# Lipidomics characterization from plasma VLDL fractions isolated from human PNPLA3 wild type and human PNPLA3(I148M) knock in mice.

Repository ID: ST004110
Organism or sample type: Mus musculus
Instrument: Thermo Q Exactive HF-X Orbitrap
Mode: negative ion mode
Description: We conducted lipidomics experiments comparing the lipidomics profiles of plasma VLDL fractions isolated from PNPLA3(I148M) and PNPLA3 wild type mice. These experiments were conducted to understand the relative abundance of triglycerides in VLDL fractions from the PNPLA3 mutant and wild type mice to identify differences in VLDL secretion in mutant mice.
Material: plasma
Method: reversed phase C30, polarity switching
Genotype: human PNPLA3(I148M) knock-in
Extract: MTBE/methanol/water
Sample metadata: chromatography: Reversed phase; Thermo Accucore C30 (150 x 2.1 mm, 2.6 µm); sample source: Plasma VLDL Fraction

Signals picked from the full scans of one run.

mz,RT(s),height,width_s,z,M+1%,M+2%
249.014,1200,9.8e4,8,-,-,-
596.572,1200,7.2e4,11,-,-,-
751.718,1201,1.0e5,18,-,-,-
709.646,1201,9.9e4,20,-,-,-
237.076,1202,1.4e5,73,-,-,-
514.894,1202,8.9e4,21,-,-,-
471.944,1202,7.0e4,4,-,-,-
317.966,1203,1.0e5,8,-,-,-
427.157,1203,8.7e4,21,-,-,-
482.466,1203,5.7e4,6,-,-,-
248.730,1204,1.3e5,25,-,-,-
300.976,1204,7.9e4,17,-,-,-
535.936,1204,7.3e4,6,-,-,-
399.150,1204,7.1e4,7,-,-,-
798.608,1205,9.6e4,16,-,-,-
399.960,1205,8.3e4,37,-,-,-
250.161,1205,7.5e4,7,-,-,-
247.795,1205,7.3e4,9,-,-,-
514.922,1205,6.9e4,11,-,-,-
362.942,1205,9.9e4,29,-,-,-
249.214,1205,8.5e4,14,-,-,-
208.049,1205,6.7e4,8,-,-,-
649.651,1205,5.5e4,13,-,-,-
344.091,1206,8.9e4,4,-,-,-
439.889,1206,7.3e4,11,-,-,-
581.532,1206,7.0e4,10,-,-,-
236.106,1207,7.4e4,8,-,-,-
411.385,1208,1.2e5,7,-,-,-
568.893,1208,9.4e4,46,-,-,-
467.948,1208,9.2e4,31,-,-,-
208.073,1208,7.8e4,6,-,-,-
485.162,1208,7.8e4,10,-,-,-
314.109,1208,7.4e4,10,-,-,-
458.895,1208,6.6e4,10,-,-,-
386.130,1209,8.8e4,28,-,-,-
679.663,1209,7.6e4,8,-,-,-
231.048,1209,6.3e4,6,-,-,-
303.132,1209,5.6e4,10,-,-,-
365.135,1210,6.7e4,14,-,-,-
581.554,1211,8.5e4,42,-,-,-
304.127,1211,8.0e4,13,-,-,-
550.945,1211,6.5e4,18,-,-,-
201.113,1211,6.2e4,11,-,-,-
249.010,1212,1.3e5,9,-,-,-
245.989,1212,1.1e5,10,-,-,-
568.541,1212,8.1e4,13,-,-,-
257.126,1212,7.9e4,17,-,-,-
300.976,1212,6.4e4,10,-,-,-
442.895,1212,7.8e4,14,-,-,-
586.839,1212,7.3e4,7,-,-,-
385.135,1212,6.4e4,5,-,-,-
224.981,1213,1.5e5,12,-,-,-
315.082,1213,9.1e4,62,-,-,-
375.164,1213,8.2e4,26,-,-,-
262.990,1213,7.7e4,18,-,-,-
624.860,1213,7.1e4,13,-,-,-
371.169,1214,7.9e4,14,-,-,-
439.889,1214,7.2e4,10,-,-,-
362.876,1215,1.3e5,70,-,-,-
552.545,1216,1.1e5,56,-,-,-
231.049,1216,1.1e5,6,-,-,-
428.102,1216,1.0e5,11,-,-,-
542.855,1216,9.1e4,9,-,-,-
538.529,1216,7.9e4,9,-,-,-
225.897,1217,1.5e5,26,-,-,-
250.981,1217,1.3e5,86,-,-,-
243.060,1217,1.1e5,14,-,-,-
428.964,1217,9.6e4,39,-,-,-
793.630,1217,9.2e4,9,-,-,-
248.830,1217,9.1e4,16,-,-,-
301.526,1217,7.0e4,18,-,-,-
230.098,1218,1.1e5,118,-,-,-
471.405,1218,7.4e4,6,-,-,-
609.586,1218,5.6e4,6,-,-,-
224.985,1219,1.6e5,58,-,-,-
278.111,1220,1.2e5,144,-,-,-
719.587,1220,1.0e5,11,-,-,-
201.113,1220,5.6e4,11,-,-,-
323.036,1221,7.8e4,11,-,-,-
756.945,1222,1.1e5,105,-,-,-
374.907,1222,8.9e4,21,-,-,-
737.582,1222,8.1e4,27,-,-,-
411.385,1222,8.0e4,11,-,-,-
341.108,1222,6.5e4,6,-,-,-
553.502,1223,1.1e5,16,-,-,-
314.109,1223,9.0e4,22,-,-,-
635.636,1223,8.9e4,14,-,-,-
258.121,1224,9.1e4,7,-,-,-
840.946,1224,8.2e4,12,-,-,-
653.609,1224,7.7e4,6,-,-,-
342.053,1224,6.0e4,8,-,-,-
510.882,1224,6.0e4,7,-,-,-
386.130,1225,6.6e4,8,-,-,-
248.949,1226,1.9e5,4,-,-,-
442.895,1226,9.4e4,17,-,-,-
467.948,1226,8.3e4,16,-,-,-
446.906,1226,1.3e5,42,-,-,-
218.078,1226,1.3e5,25,-,-,-
372.127,1226,1.0e5,53,-,-,-
656.886,1226,9.5e4,44,-,-,-
346.998,1226,8.0e4,38,-,-,-
203.021,1226,7.7e4,23,-,-,-
679.663,1227,1.0e5,6,-,-,-
731.623,1227,9.9e4,46,-,-,-
485.162,1227,7.7e4,11,-,-,-
204.970,1227,6.5e4,15,-,-,-
212.988,1227,6.4e4,28,-,-,-
457.167,1228,9.3e4,18,-,-,-
276.104,1228,8.3e4,13,-,-,-
248.928,1228,8.2e4,10,-,-,-
566.560,1229,1.2e5,28,-,-,-
273.121,1229,9.4e4,6,-,-,-
400.109,1229,7.3e4,8,-,-,-
586.838,1229,6.4e4,8,-,-,-
500.785,1230,1.2e5,4,-,-,-
793.630,1230,9.4e4,8,-,-,-
724.690,1230,8.4e4,4,-,-,-
315.142,1230,7.9e4,11,-,-,-
709.646,1231,9.9e4,45,-,-,-
426.985,1231,8.5e4,9,-,-,-
248.827,1231,8.3e4,9,-,-,-
286.116,1231,7.5e4,10,-,-,-
249.214,1232,1.1e5,4,-,-,-
250.160,1232,9.9e4,22,-,-,-
247.795,1232,8.6e4,21,-,-,-
371.169,1232,6.5e4,8,-,-,-
346.872,1233,1.5e5,21,-,-,-
384.949,1233,1.5e5,161,-,-,-
411.385,1233,1.0e5,14,-,-,-
736.586,1233,1.0e5,90,-,-,-
538.529,1233,8.3e4,11,-,-,-
246.978,1233,7.4e4,8,-,-,-
208.073,1233,5.5e4,7,-,-,-
248.949,1234,1.7e5,4,-,-,-
348.870,1234,1.2e5,18,-,-,-
296.982,1234,9.9e4,16,-,-,-
779.749,1234,7.1e4,8,-,-,-
471.943,1234,7.1e4,6,-,-,-
246.121,1234,7.0e4,10,-,-,-
557.503,1234,6.9e4,4,-,-,-
582.909,1234,5.5e4,12,-,-,-
649.652,1236,9.1e4,15,-,-,-
262.124,1237,7.5e4,11,-,-,-
273.121,1238,9.5e4,14,-,-,-
386.130,1238,8.4e4,6,-,-,-
375.164,1238,7.3e4,9,-,-,-
311.048,1238,7.1e4,8,-,-,-
498.786,1239,1.8e5,4,-,-,-
317.966,1239,8.9e4,34,-,-,-
428.102,1239,8.7e4,18,-,-,-
497.440,1239,7.7e4,7,-,-,-
390.871,1239,6.2e4,3,-,-,-
514.455,1240,8.0e4,21,-,-,-
323.036,1240,6.3e4,11,-,-,-
586.838,1240,5.9e4,7,-,-,-
238.932,1240,1.4e5,45,-,-,-
793.629,1241,8.8e4,23,-,-,-
402.985,1241,6.6e4,8,-,-,-
247.983,1241,5.2e4,10,-,-,-
762.602,1242,1.7e5,9,-,-,-
245.989,1242,9.2e4,23,-,-,-
203.021,1242,8.0e4,19,-,-,-
232.932,1243,1.3e5,13,-,-,-
303.132,1243,6.5e4,7,-,-,-
249.023,1244,1.7e5,57,-,-,-
227.028,1244,1.1e5,86,-,-,-
852.964,1244,9.9e4,29,-,-,-
262.990,1244,9.4e4,12,-,-,-
439.889,1244,8.6e4,20,-,-,-
510.882,1244,7.9e4,14,-,-,-
239.129,1244,6.3e4,15,-,-,-
294.179,1245,1.2e5,28,-,-,-
525.471,1245,1.1e5,5,-,-,-
362.942,1245,8.2e4,6,-,-,-
344.091,1246,7.6e4,8,-,-,-
566.560,1247,1.1e5,21,-,-,-
752.722,1247,9.4e4,7,-,-,-
594.592,1247,8.6e4,17,-,-,-
466.945,1247,7.3e4,12,-,-,-
624.603,1247,1.1e5,31,-,-,-
635.636,1247,1.0e5,18,-,-,-
385.135,1247,9.6e4,5,-,-,-
204.970,1247,5.8e4,8,-,-,-
248.730,1248,1.4e5,17,-,-,-
399.150,1248,8.6e4,10,-,-,-
301.525,1248,7.6e4,24,-,-,-
248.829,1249,9.2e4,28,-,-,-
598.549,1249,8.5e4,18,-,-,-
208.073,1249,8.0e4,13,-,-,-
250.160,1249,7.6e4,10,-,-,-
247.795,1249,7.3e4,10,-,-,-
421.942,1249,6.3e4,10,-,-,-
301.077,1249,6.1e4,7,-,-,-
426.985,1250,1.0e5,27,-,-,-
570.517,1250,8.8e4,10,-,-,-
225.897,1250,8.3e4,9,-,-,-
229.108,1250,8.2e4,10,-,-,-
534.931,1250,7.6e4,7,-,-,-
538.529,1250,6.7e4,4,-,-,-
227.093,1250,5.6e4,8,-,-,-
489.930,1250,5.3e4,9,-,-,-
329.159,1251,1.2e5,47,-,-,-
536.929,1251,1.2e5,22,-,-,-
679.662,1251,1.2e5,18,-,-,-
262.124,1251,8.3e4,10,-,-,-
457.167,1251,6.8e4,18,-,-,-
246.121,1252,7.2e4,22,-,-,-
371.169,1253,8.7e4,8,-,-,-
348.870,1253,7.9e4,10,-,-,-
224.983,1254,1.5e5,27,-,-,-
372.127,1254,7.5e4,6,-,-,-
208.049,1254,7.2e4,34,-,-,-
262.990,1254,7.1e4,8,-,-,-
257.126,1254,6.6e4,15,-,-,-
482.466,1254,6.5e4,7,-,-,-
317.082,1254,5.9e4,6,-,-,-
623.599,1254,1.8e5,101,-,-,-
580.577,1254,7.9e4,14,-,-,-
652.634,1255,9.8e4,24,-,-,-
286.116,1255,7.4e4,16,-,-,-
317.966,1257,1.2e5,6,-,-,-
521.915,1257,8.1e4,17,-,-,-
362.942,1257,7.7e4,6,-,-,-
427.157,1257,6.8e4,14,-,-,-
472.911,1257,6.7e4,4,-,-,-
574.885,1258,8.1e4,12,-,-,-
596.571,1259,8.4e4,22,-,-,-
798.607,1260,9.5e4,15,-,-,-
807.782,1260,8.9e4,11,-,-,-
653.609,1260,8.1e4,27,-,-,-
375.164,1261,8.4e4,14,-,-,-
492.857,1261,7.5e4,6,-,-,-
344.091,1261,7.0e4,10,-,-,-
341.158,1261,6.5e4,21,-,-,-
219.098,1261,6.6e4,9,-,-,-
386.130,1262,1.1e5,34,-,-,-
552.545,1262,7.5e4,10,-,-,-
719.587,1263,8.4e4,16,-,-,-
213.099,1263,8.4e4,9,-,-,-
485.162,1263,7.6e4,6,-,-,-
273.121,1264,1.1e5,18,-,-,-
756.946,1264,8.6e4,20,-,-,-
238.932,1265,1.4e5,67,-,-,-
218.078,1265,1.3e5,39,-,-,-
249.023,1265,1.1e5,15,-,-,-
553.502,1265,7.2e4,4,-,-,-
231.048,1266,7.3e4,9,-,-,-
780.752,1267,8.7e4,21,-,-,-
568.893,1267,8.7e4,42,-,-,-
496.482,1267,7.8e4,9,-,-,-
566.560,1268,9.7e4,9,-,-,-
280.931,1268,9.4e4,8,-,-,-
262.990,1268,9.2e4,15,-,-,-
294.180,1268,1.3e5,63,-,-,-
570.517,1268,1.1e5,27,-,-,-
467.948,1268,1.0e5,25,-,-,-
371.169,1268,9.7e4,10,-,-,-
466.945,1268,8.7e4,39,-,-,-
224.979,1269,1.7e5,28,-,-,-
353.955,1269,1.5e5,59,-,-,-
736.586,1269,1.1e5,33,-,-,-
239.129,1269,1.1e5,17,-,-,-
257.126,1269,1.0e5,20,-,-,-
652.634,1269,9.9e4,5,-,-,-
204.970,1269,9.6e4,17,-,-,-
315.104,1269,9.3e4,8,-,-,-
486.952,1269,8.2e4,22,-,-,-
286.116,1269,7.7e4,18,-,-,-
702.588,1269,7.4e4,6,-,-,-
212.988,1269,7.1e4,18,-,-,-
393.130,1269,6.9e4,7,-,-,-
385.135,1269,6.4e4,17,-,-,-
238.008,1269,5.6e4,6,-,-,-
446.907,1270,1.4e5,35,-,-,-
399.960,1270,1.4e5,19,-,-,-
314.109,1270,1.0e5,44,-,-,-
317.966,1270,1.0e5,19,-,-,-
584.841,1270,9.2e4,10,-,-,-
421.943,1270,8.9e4,10,-,-,-
346.997,1270,7.9e4,12,-,-,-
362.942,1270,7.8e4,8,-,-,-
246.121,1270,7.2e4,8,-,-,-
503.907,1270,6.2e4,12,-,-,-
248.830,1271,1.1e5,21,-,-,-
492.856,1271,9.2e4,15,-,-,-
542.855,1271,8.9e4,17,-,-,-
585.535,1271,8.6e4,24,-,-,-
494.853,1271,6.6e4,12,-,-,-
852.965,1272,1.5e5,21,-,-,-
793.630,1272,9.9e4,14,-,-,-
508.894,1272,9.7e4,31,-,-,-
454.436,1272,6.5e4,7,-,-,-
508.869,1272,6.0e4,7,-,-,-
387.164,1272,5.5e4,6,-,-,-
344.091,1273,1.1e5,54,-,-,-
262.124,1273,1.0e5,14,-,-,-
427.157,1273,9.2e4,12,-,-,-
244.107,1273,8.9e4,43,-,-,-
586.838,1273,8.7e4,24,-,-,-
556.872,1273,7.7e4,9,-,-,-
497.440,1273,7.2e4,11,-,-,-
486.424,1274,9.0e4,13,-,-,-
426.951,1274,8.6e4,20,-,-,-
276.104,1274,7.4e4,10,-,-,-
286.027,1274,6.7e4,5,-,-,-
375.164,1275,8.7e4,10,-,-,-
613.566,1275,7.9e4,15,-,-,-
221.154,1275,7.6e4,20,-,-,-
203.021,1275,7.0e4,36,-,-,-
301.076,1275,6.8e4,6,-,-,-
219.098,1275,6.0e4,12,-,-,-
485.162,1275,5.4e4,8,-,-,-
212.911,1275,1.5e5,14,-,-,-
232.932,1275,1.4e5,18,-,-,-
506.872,1275,1.0e5,19,-,-,-
262.075,1275,8.8e4,6,-,-,-
457.167,1275,7.1e4,9,-,-,-
243.060,1276,1.1e5,45,-,-,-
456.898,1276,9.1e4,18,-,-,-
225.897,1276,8.7e4,30,-,-,-
669.631,1276,8.4e4,12,-,-,-
231.048,1276,8.3e4,17,-,-,-
317.083,1276,7.2e4,6,-,-,-
249.118,1277,1.1e5,100,-,-,-
626.581,1277,9.5e4,13,-,-,-
245.989,1277,9.1e4,16,-,-,-
677.682,1277,8.3e4,13,-,-,-
737.581,1277,8.1e4,14,-,-,-
553.502,1277,7.3e4,13,-,-,-
399.151,1277,6.1e4,9,-,-,-
323.036,1277,5.9e4,9,-,-,-
568.892,1278,1.0e5,6,-,-,-
727.649,1278,1.0e5,8,-,-,-
342.054,1278,9.9e4,17,-,-,-
264.934,1278,8.9e4,38,-,-,-
598.549,1278,8.6e4,29,-,-,-
440.420,1278,6.6e4,6,-,-,-
702.588,1278,6.0e4,7,-,-,-
357.138,1278,6.0e4,6,-,-,-
514.455,1279,9.9e4,41,-,-,-
266.910,1279,7.7e4,18,-,-,-
213.099,1279,7.7e4,10,-,-,-
208.073,1279,6.4e4,8,-,-,-
680.666,1280,7.9e4,5,-,-,-
258.121,1280,6.8e4,10,-,-,-
427.107,1280,5.5e4,5,-,-,-
606.849,1281,1.1e5,23,-,-,-
402.985,1281,7.7e4,9,-,-,-
652.634,1281,7.3e4,4,-,-,-
863.843,1281,7.1e4,12,-,-,-
293.103,1282,1.0e5,8,-,-,-
269.140,1282,7.3e4,45,-,-,-
439.889,1282,7.0e4,14,-,-,-
372.127,1283,9.8e4,17,-,-,-
348.870,1283,8.6e4,12,-,-,-
229.937,1283,7.7e4,6,-,-,-
507.877,1283,6.7e4,7,-,-,-
604.851,1284,8.0e4,10,-,-,-
793.630,1285,1.1e5,13,-,-,-
304.127,1285,9.8e4,17,-,-,-
622.624,1285,8.4e4,21,-,-,-
227.028,1286,1.2e5,33,-,-,-
618.868,1286,8.5e4,27,-,-,-
620.865,1287,1.0e5,24,-,-,-
384.084,1287,9.7e4,43,-,-,-
535.936,1287,8.7e4,5,-,-,-
637.617,1287,7.6e4,4,-,-,-
267.010,1287,7.1e4,18,-,-,-
460.892,1287,6.1e4,6,-,-,-
221.154,1287,5.4e4,5,-,-,-
574.885,1288,1.0e5,20,-,-,-
522.911,1288,9.9e4,27,-,-,-
580.577,1288,9.1e4,18,-,-,-
608.846,1288,8.4e4,20,-,-,-
285.967,1288,8.3e4,19,-,-,-
702.588,1288,7.5e4,10,-,-,-
403.159,1288,6.5e4,9,-,-,-
374.907,1289,1.4e5,107,-,-,-
262.075,1289,8.5e4,12,-,-,-
529.472,1289,8.5e4,37,-,-,-
691.699,1289,7.7e4,13,-,-,-
524.514,1289,6.4e4,6,-,-,-
228.982,1289,5.5e4,13,-,-,-
719.587,1290,1.0e5,43,-,-,-
613.567,1290,9.0e4,22,-,-,-
400.109,1290,8.1e4,9,-,-,-
262.990,1290,7.5e4,7,-,-,-
224.982,1290,1.6e5,20,-,-,-
492.856,1290,9.6e4,6,-,-,-
365.135,1290,8.9e4,15,-,-,-
440.419,1290,8.3e4,12,-,-,-
538.927,1290,8.2e4,13,-,-,-
208.049,1290,7.9e4,14,-,-,-
622.862,1290,7.9e4,5,-,-,-
891.876,1290,6.9e4,12,-,-,-
454.435,1290,6.4e4,10,-,-,-
245.989,1292,1.1e5,8,-,-,-
604.851,1292,9.7e4,11,-,-,-
248.830,1292,8.9e4,12,-,-,-
556.871,1292,8.2e4,12,-,-,-
